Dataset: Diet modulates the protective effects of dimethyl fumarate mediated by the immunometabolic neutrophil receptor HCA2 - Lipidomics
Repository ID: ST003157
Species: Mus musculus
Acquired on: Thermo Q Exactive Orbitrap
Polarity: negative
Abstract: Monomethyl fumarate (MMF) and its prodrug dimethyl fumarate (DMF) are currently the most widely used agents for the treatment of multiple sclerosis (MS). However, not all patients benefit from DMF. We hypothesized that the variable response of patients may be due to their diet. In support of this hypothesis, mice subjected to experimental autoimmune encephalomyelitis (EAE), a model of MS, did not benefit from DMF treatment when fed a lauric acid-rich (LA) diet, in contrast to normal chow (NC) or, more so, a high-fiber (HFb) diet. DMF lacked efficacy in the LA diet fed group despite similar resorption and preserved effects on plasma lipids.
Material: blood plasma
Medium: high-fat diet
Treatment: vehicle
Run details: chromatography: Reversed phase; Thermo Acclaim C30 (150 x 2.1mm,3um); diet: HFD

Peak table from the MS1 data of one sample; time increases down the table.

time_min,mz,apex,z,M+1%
4.42,737.163,7.8e4,-,-
4.42,532.302,7.5e4,-,-
4.42,971.101,6.6e4,-,-
4.42,998.121,6.1e4,1,49
4.42,651.369,4.7e4,-,-
4.42,605.369,4.5e4,-,-
4.42,690.358,4.2e4,-,-
4.42,651.341,3.5e4,-,-
4.42,758.346,3.3e4,-,-
4.42,627.386,3.2e4,-,-
4.45,297.280,1.5e5,1,25
4.45,535.349,1.1e5,-,-
4.45,313.078,9.2e4,1,24
4.45,727.134,9.1e4,-,-
4.45,754.153,8.9e4,-,-
4.45,781.190,7.2e4,-,-
4.45,297.047,5.8e4,-,-
4.45,459.348,4.3e4,1,31
4.45,367.285,3.1e4,-,-
4.45,490.331,3.1e4,-,-
4.45,524.335,3.1e4,-,-
4.48,523.343,1.1e5,1,27
4.48,568.399,3.6e4,-,-
4.48,494.327,3.6e4,-,-
4.51,466.331,2.8e5,1,28
4.51,299.259,9.3e4,1,15
4.51,722.462,7.8e4,1,40
4.51,444.316,3.7e4,-,-
4.51,776.515,3.3e4,-,-
4.54,447.348,3.4e5,1,27
4.54,592.467,1.1e5,-,-
4.54,511.346,8.4e4,1,32
4.54,369.337,3.7e4,-,-
4.54,429.337,3.4e4,-,-
4.56,637.289,4.2e4,1,45
4.59,569.302,9.8e4,1,42
4.59,503.321,8.5e4,-,-
4.59,705.278,4.5e4,-,-
4.59,452.279,4.3e4,-,-
4.59,773.265,4.0e4,-,-
4.59,670.446,3.3e4,-,-
4.59,546.394,3.2e4,-,-
4.62,423.327,1.5e5,1,28
4.62,613.446,7.2e4,-,-
4.62,427.358,5.5e4,1,42
4.67,545.292,2.0e5,1,29
4.67,331.264,1.4e5,-,-
4.67,749.256,6.5e4,-,-
4.67,613.280,6.3e4,-,-
4.67,470.333,6.1e4,-,-
4.67,681.268,6.1e4,-,-
4.67,510.882,4.7e4,-,-
4.67,817.243,4.4e4,-,-
4.69,471.346,4.9e5,1,27
4.69,591.464,3.2e5,-,-
4.69,255.233,2.5e5,-,-
4.69,655.422,2.4e5,1,53
4.69,431.353,2.0e5,1,25
4.69,463.289,1.8e5,1,35
4.69,493.390,1.5e5,1,34
4.69,656.886,1.4e5,-,-
4.69,1165.686,1.4e5,1,60
4.69,602.914,1.2e5,-,-
4.69,967.570,1.0e5,1,61
4.69,665.357,8.8e4,1,49
4.69,515.373,8.4e4,-,-
4.69,641.409,7.1e4,-,-
4.69,539.334,7.0e4,-,-
4.69,670.902,6.9e4,-,-
4.69,485.338,6.3e4,-,-
4.69,311.202,5.4e4,-,-
4.69,672.860,5.2e4,-,-
4.69,724.873,5.2e4,-,-
4.69,578.870,5.2e4,-,-
4.69,811.284,5.1e4,-,-
4.69,819.908,5.0e4,-,-
4.69,316.947,4.9e4,-,-
4.69,743.297,4.6e4,1,49
4.69,414.338,4.1e4,-,-
4.69,833.924,3.8e4,-,-
4.69,646.858,3.6e4,-,-
4.69,351.135,3.3e4,-,-
4.69,1044.276,3.2e4,-,-
4.69,442.167,3.1e4,-,-
4.75,520.910,3.8e5,1,9
4.75,361.163,3.3e5,1,33
4.75,588.898,2.9e5,1,11
4.75,534.926,1.7e5,-,-
4.75,563.432,1.5e5,-,-
4.75,931.594,1.1e5,1,77
4.75,871.573,1.1e5,1,73
4.75,667.421,9.9e4,-,-
4.75,751.920,9.4e4,-,-
4.75,475.327,8.9e4,-,-
4.75,687.338,7.9e4,-,-
4.75,409.311,7.7e4,-,-
4.75,353.164,6.9e4,-,-
4.75,908.301,6.5e4,-,-
4.75,607.321,6.5e4,1,44
4.75,481.332,6.3e4,-,-
